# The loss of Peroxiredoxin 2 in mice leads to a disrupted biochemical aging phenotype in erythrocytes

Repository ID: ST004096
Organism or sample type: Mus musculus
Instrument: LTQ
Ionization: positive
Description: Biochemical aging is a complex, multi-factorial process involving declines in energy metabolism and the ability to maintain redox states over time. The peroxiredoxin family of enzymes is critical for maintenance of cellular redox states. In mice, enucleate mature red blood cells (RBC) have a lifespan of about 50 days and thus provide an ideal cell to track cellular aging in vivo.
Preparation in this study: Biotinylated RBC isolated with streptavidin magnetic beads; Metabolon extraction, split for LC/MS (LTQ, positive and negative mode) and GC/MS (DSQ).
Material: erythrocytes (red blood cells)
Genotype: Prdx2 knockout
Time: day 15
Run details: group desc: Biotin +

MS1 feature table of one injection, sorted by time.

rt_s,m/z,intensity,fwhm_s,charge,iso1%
316,544.3,1.4e4,3,-,-
316,570.4,1.1e4,4,-,-
317,344.2,6.9e4,2,-,-
317,152.1,6.5e4,32,-,-
317,719.2,6.2e4,2,-,-
317,756.8,5.6e4,2,1,60
317,641.5,4.0e4,3,-,-
317,754.8,3.9e4,3,-,-
317,438.3,3.8e4,7,-,-
317,328.0,2.9e4,4,-,-
317,404.3,2.8e4,4,-,-
317,832.2,2.8e4,5,-,-
317,748.7,2.7e4,5,-,-
317,416.2,2.2e4,3,-,-
317,649.6,1.6e4,3,-,-
317,105.1,1.5e4,3,-,-
317,660.7,1.5e4,2,-,-
317,855.4,6.8e4,4,1,64
317,352.2,6.6e4,3,-,-
317,482.1,5.8e4,4,-,-
317,217.1,5.4e4,10,-,-
317,227.2,5.1e4,9,-,-
317,407.6,4.4e4,4,-,-
317,839.4,3.6e4,5,-,-
317,601.4,3.1e4,3,-,-
317,225.2,2.6e4,13,-,-
317,800.2,2.2e4,4,-,-
317,802.8,2.2e4,4,-,-
317,549.5,2.2e4,6,-,-
317,733.4,1.7e4,4,-,-
318,433.3,6.8e4,11,-,-
318,289.3,5.2e4,3,-,-
318,103.2,4.4e4,21,-,-
318,828.8,4.4e4,2,-,-
318,772.5,4.1e4,9,-,-
318,327.2,3.6e4,5,-,-
318,824.8,3.0e4,5,-,-
318,720.8,2.8e4,6,-,-
318,520.3,2.3e4,9,-,-
318,875.3,2.3e4,6,-,-
